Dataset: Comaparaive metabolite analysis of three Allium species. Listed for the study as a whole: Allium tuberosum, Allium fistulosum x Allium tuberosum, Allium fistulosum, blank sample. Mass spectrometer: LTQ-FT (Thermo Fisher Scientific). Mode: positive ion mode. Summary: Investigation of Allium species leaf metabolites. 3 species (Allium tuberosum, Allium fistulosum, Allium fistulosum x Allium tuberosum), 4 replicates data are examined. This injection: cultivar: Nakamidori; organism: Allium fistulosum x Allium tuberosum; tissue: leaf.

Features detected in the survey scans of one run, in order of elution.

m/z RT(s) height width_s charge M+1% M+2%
311.995 2971 2.2e4 10 - - -
816.219 2971 1.6e4 11 - - -
1391.858 2972 8.6e4 189 - - -
381.036 2972 4.2e4 21 - - -
409.275 2972 2.8e4 7 - - -
784.597 2972 2.3e4 7 - - -
249.206 2972 2.1e4 44 - - -
1201.705 2972 1.9e4 23 - - -
1391.798 2974 1.7e4 58 - - -
1123.721 2974 1.6e4 20 1 84 -
812.425 2974 1.5e4 48 - - -
599.412 2975 9.8e4 47 - - -
520.140 2975 3.1e4 102 - - -
811.405 2975 2.7e4 51 - - -
800.512 2975 2.0e4 13 - - -
1367.849 2975 1.5e4 21 - - -
641.300 2977 2.2e4 8 - - -
617.423 2978 4.7e4 30 1 43 -
599.401 2978 2.5e4 25 - - -
628.184 2978 1.8e4 6 - - -
600.415 2979 3.2e4 48 - - -
757.577 2979 1.8e4 69 - - -
1201.203 2979 1.7e4 11 - - -
266.233 2979 1.7e4 66 - - -
818.515 2979 1.7e4 7 - - -
864.273 2979 1.5e4 23 1 86 -
611.170 2981 9.8e4 489 - - -
463.138 2981 4.8e4 52 - - -
583.417 2982 7.6e4 11 1 48 -
644.209 2982 2.0e4 20 - - -
818.919 2982 1.8e4 10 - - -
1393.867 2982 1.4e4 25 - - -
541.284 2984 3.2e4 10 - - -
716.511 2984 2.2e4 23 - - -
470.359 2984 2.0e4 27 - - -
740.509 2984 1.4e4 47 - - -
1139.729 2985 1.5e4 53 - - -
782.629 2985 1.5e4 9 - - -
464.125 2986 2.4e4 32 - - -
628.211 2986 1.5e4 16 - - -
595.157 2986 1.4e4 23 - - -
378.029 2988 6.6e4 41 - - -
687.187 2988 1.6e4 41 - - -
593.160 2989 4.7e4 342 - - -
539.139 2989 1.7e4 33 - - -
757.545 2991 3.5e4 47 - - -
815.218 2991 2.3e4 80 - - -
464.124 2991 1.7e4 9 - - -
376.043 2992 6.9e4 14 - - -
677.429 2992 2.3e4 10 - - -
1392.862 2994 3.9e4 179 - - -
628.185 2994 2.2e4 18 - - -
783.532 2994 2.1e4 18 - - -
1389.780 2994 1.7e4 58 - - -
641.574 2994 1.6e4 27 - - -
681.580 2994 1.4e4 6 - - -
810.889 2995 1.6e4 11 - - -
594.158 2996 2.3e4 24 - - -
701.400 2996 1.8e4 33 - - -
784.597 2996 1.5e4 21 - - -
521.138 2999 2.6e4 43 - - -
781.532 3001 4.2e4 20 - - -
680.489 3002 5.1e4 17 1 43 -
464.125 3004 2.2e4 39 - - -
852.253 3004 1.4e4 47 - - -
781.581 3005 4.2e4 87 - - -
470.359 3005 1.6e4 16 - - -
378.040 3006 5.4e4 29 - - -
628.185 3008 2.2e4 14 - - -
826.527 3009 6.2e4 14 1 42 -
638.442 3009 5.9e4 29 - - -
1095.866 3009 2.0e4 66 - - -
1132.747 3009 1.9e4 63 - - -
714.511 3009 1.9e4 6 - - -
812.425 3009 1.7e4 16 - - -
687.186 3009 1.6e4 49 - - -
615.407 3011 4.2e4 31 - - -
628.210 3012 1.6e4 14 - - -
718.229 3012 1.6e4 19 - - -
810.875 3012 1.5e4 31 - - -
810.387 3014 2.1e4 21 - - -
783.594 3015 3.0e4 11 - - -
1094.863 3015 2.2e4 84 - - -
639.445 3015 1.7e4 17 - - -
616.410 3015 1.6e4 27 - - -
631.193 3015 1.5e4 29 - - -
619.532 3016 5.6e4 52 - - -
783.533 3016 1.4e4 38 - - -
619.439 3018 8.7e4 10 1 39 -
463.126 3018 6.2e4 27 - - -
960.668 3018 4.0e4 56 1 60 -
644.209 3018 1.6e4 34 - - -
667.166 3018 1.4e4 21 - - -
784.481 3019 2.8e4 24 1 69 -
601.427 3019 2.2e4 11 - - -
619.427 3019 1.7e4 11 - - -
463.138 3021 3.9e4 12 - - -
943.642 3021 2.8e4 56 - - -
620.536 3021 2.5e4 33 - - -
1282.242 3021 2.3e4 10 - - -
810.373 3021 2.2e4 55 - - -
308.001 3022 4.6e4 46 - - -
781.533 3022 3.1e4 10 - - -
1139.697 3022 2.6e4 49 - - -
702.540 3022 1.8e4 13 - - -
380.029 3024 3.6e4 30 - - -
311.996 3025 2.1e4 14 - - -
1393.870 3025 1.5e4 7 - - -
630.204 3026 2.0e4 47 - - -
611.182 3026 1.7e4 17 - - -
1093.851 3026 1.7e4 47 - - -
465.122 3026 1.5e4 23 - - -
512.418 3028 2.0e4 9 - - -
381.036 3031 5.1e4 33 - - -
1201.705 3031 1.6e4 26 - - -
614.166 3031 1.5e4 19 - - -
1364.838 3032 6.7e4 179 - - -
810.438 3032 2.4e4 26 - - -
702.230 3032 1.7e4 12 - - -
784.597 3032 1.4e4 43 - - -
541.283 3034 2.5e4 22 - - -
463.140 3035 2.8e4 13 - - -
1103.710 3035 2.3e4 62 - - -
1140.700 3035 2.0e4 207 - - -
538.142 3035 1.7e4 27 - - -
595.157 3035 1.5e4 12 - - -
465.136 3035 1.4e4 9 - - -
376.045 3037 5.2e4 7 - - -
612.169 3037 4.1e4 264 - - -
371.102 3037 3.4e4 66 - - -
742.199 3037 3.0e4 208 - - -
1388.777 3037 1.8e4 16 - - -
810.874 3037 1.8e4 16 - - -
376.026 3037 1.6e4 31 - - -
792.248 3037 1.5e4 12 - - -
378.040 3038 5.4e4 75 - - -
381.036 3039 5.2e4 24 - - -
249.206 3039 2.1e4 22 - - -
1253.541 3039 1.7e4 19 - - -
1074.315 3039 1.6e4 14 - - -
667.180 3041 9.6e4 395 - - -
520.140 3041 3.5e4 125 - - -
382.030 3041 3.1e4 59 - - -
609.314 3041 2.1e4 39 - - -
519.132 3041 1.9e4 49 - - -
779.232 3041 1.4e4 63 - - -
1366.846 3042 3.4e4 175 1 35 -
723.471 3042 2.0e4 14 - - -
628.185 3044 2.4e4 40 1 62 -
810.437 3044 2.1e4 10 - - -
378.029 3045 4.4e4 15 - - -
538.142 3045 1.7e4 37 - - -
611.159 3047 2.1e4 50 1 41 -
553.263 3047 1.6e4 22 - - -
308.001 3048 4.5e4 62 - - -
519.141 3050 1.0e5 479 - - -
1123.720 3050 2.2e4 9 - - -
811.405 3050 2.0e4 34 - - -
1095.865 3050 1.6e4 11 - - -
470.358 3053 2.1e4 27 - - -
554.187 3053 2.1e4 20 - - -
797.166 3053 2.0e4 28 - - -
280.249 3053 1.5e4 26 - - -
1141.666 3054 7.6e4 359 1 41 -
309.998 3054 4.0e4 190 - - -
705.212 3054 2.4e4 46 - - -
235.183 3056 8.8e4 6 - - -
1139.622 3056 4.5e4 130 1 70 -
374.204 3059 3.0e4 11 - - -
628.209 3059 2.1e4 9 - - -
1132.747 3059 2.1e4 39 - - -
685.190 3060 4.8e4 300 - - -
628.185 3060 3.1e4 154 - - -
756.573 3060 2.0e4 40 - - -
1492.034 3060 1.9e4 24 - - -
731.437 3062 8.8e4 28 - - -
726.467 3062 3.5e4 24 1 37 -
748.415 3062 2.7e4 26 - - -
336.327 3062 2.5e4 15 - - -
1489.013 3062 2.1e4 23 1 90 -
519.133 3062 1.9e4 51 - - -
793.409 3062 1.5e4 21 - - -
374.204 3064 5.5e4 12 - - -
741.501 3064 2.2e4 29 - - -
853.252 3064 1.4e4 51 - - -
691.430 3065 6.7e4 21 1 41 -
583.417 3065 3.8e4 13 1 58 -
732.472 3065 3.0e4 20 1 44 -
1381.889 3065 2.8e4 15 1 92 -
537.160 3065 2.6e4 94 - - -
673.421 3065 1.8e4 27 - - -
763.981 3065 1.7e4 20 2 92 -
1364.879 3065 1.6e4 13 - - -
1164.646 3067 4.4e4 29 2 111 -
793.525 3067 3.8e4 23 1 42 -
779.509 3067 3.6e4 21 - - -
1082.657 3067 2.3e4 12 2 120 -
757.545 3067 1.8e4 17 - - -
728.429 3069 7.2e4 17 2 84 -
747.412 3069 6.9e4 29 - - -
